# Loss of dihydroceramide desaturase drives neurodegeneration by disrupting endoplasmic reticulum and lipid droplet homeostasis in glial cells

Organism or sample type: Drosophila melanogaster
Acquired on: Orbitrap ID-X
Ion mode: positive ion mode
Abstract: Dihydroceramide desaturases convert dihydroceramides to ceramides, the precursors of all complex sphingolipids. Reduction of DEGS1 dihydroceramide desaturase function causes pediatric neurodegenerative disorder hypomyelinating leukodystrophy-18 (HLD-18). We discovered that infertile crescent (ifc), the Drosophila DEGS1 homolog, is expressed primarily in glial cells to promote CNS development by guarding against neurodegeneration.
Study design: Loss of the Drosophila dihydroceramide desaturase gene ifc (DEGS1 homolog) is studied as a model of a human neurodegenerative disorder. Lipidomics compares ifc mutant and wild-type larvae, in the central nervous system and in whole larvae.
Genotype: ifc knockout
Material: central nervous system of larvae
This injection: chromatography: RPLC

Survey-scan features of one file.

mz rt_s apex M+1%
848.528 716 3.1e5 54
540.426 721 1.4e6 35
756.481 726 3.7e5 43
782.497 750 4.0e5 43
824.528 759 6.8e5 46
702.214 760 9.3e5 58
730.245 760 3.5e5 64
732.481 770 4.0e5 38
702.507 771 3.4e5 49
934.640 782 9.1e5 58
962.671 782 6.4e5 61
850.544 782 7.4e5 50
728.522 789 4.3e5 44
758.497 793 6.0e5 42
751.619 797 3.5e5 47
851.547 798 3.8e5 30
850.544 800 8.3e5 -
754.538 807 1.8e6 49
876.559 813 1.5e6 48
881.515 813 3.2e5 48
686.476 815 4.3e5 41
678.507 816 5.2e5 -
698.499 824 8.7e5 48
740.546 824 7.4e5 51
670.468 824 4.7e5 43
784.512 824 2.8e6 46
806.494 824 4.3e5 42
780.554 829 3.5e5 -
712.491 830 1.4e6 -
704.522 832 8.5e6 42
713.494 832 5.9e5 -
726.504 832 5.3e5 39
562.450 833 6.3e5 32
618.513 833 3.1e5 39
517.392 834 9.6e5 30
604.497 834 5.6e5 34
854.575 837 4.7e5 44
826.544 837 1.9e6 48
724.514 837 8.9e5 -
549.488 837 7.5e5 37
809.517 837 7.1e5 49
766.561 837 6.8e5 54
831.499 837 5.8e5 52
696.483 839 4.9e5 50
725.518 839 4.5e5 -
788.591 845 5.9e5 -
730.538 846 5.9e7 46
928.483 846 7.1e5 43
837.497 846 3.6e5 47
752.520 846 3.2e6 46
1460.067 846 9.0e5 95
774.575 846 5.6e5 46
950.465 846 4.2e5 45
733.547 848 1.2e6 -
735.500 848 5.7e5 -
648.487 850 2.5e6 39
603.429 850 1.6e6 36
734.496 850 1.1e6 -
835.533 850 1.0e6 -
690.534 850 8.6e5 43
704.550 850 3.9e5 53
625.411 850 3.6e5 31
852.559 850 3.9e6 50
575.503 850 1.1e6 -
857.515 850 8.2e5 47
880.591 850 6.3e5 -
554.442 851 6.7e5 -
751.619 852 5.5e5 46
836.536 852 5.1e5 -
738.507 852 4.5e5 41
576.507 852 4.2e5 19
776.232 855 1.5e6 65
803.243 855 3.0e5 52
663.479 856 1.4e6 -
804.264 856 6.4e5 69
203.085 857 1.1e6 19
203.081 857 6.6e5 -
664.482 857 4.9e5 26
684.458 857 3.6e5 -
662.475 858 3.5e6 -
881.594 858 3.2e5 -
568.457 858 2.4e6 35
637.519 862 4.4e5 15
494.493 862 3.0e5 34
760.512 863 7.5e6 44
635.512 863 5.5e6 39
782.494 863 9.8e5 44
657.494 863 5.8e5 38
805.570 863 3.0e5 50
778.535 868 1.1e6 45
756.553 870 2.3e7 48
878.575 870 3.2e6 52
737.604 870 7.7e5 44
883.530 870 5.8e5 59
800.591 870 3.8e5 43
601.519 871 5.6e5 46
906.606 871 4.8e5 56
547.472 871 3.5e5 41
814.607 871 3.1e5 47
688.491 871 1.5e7 41
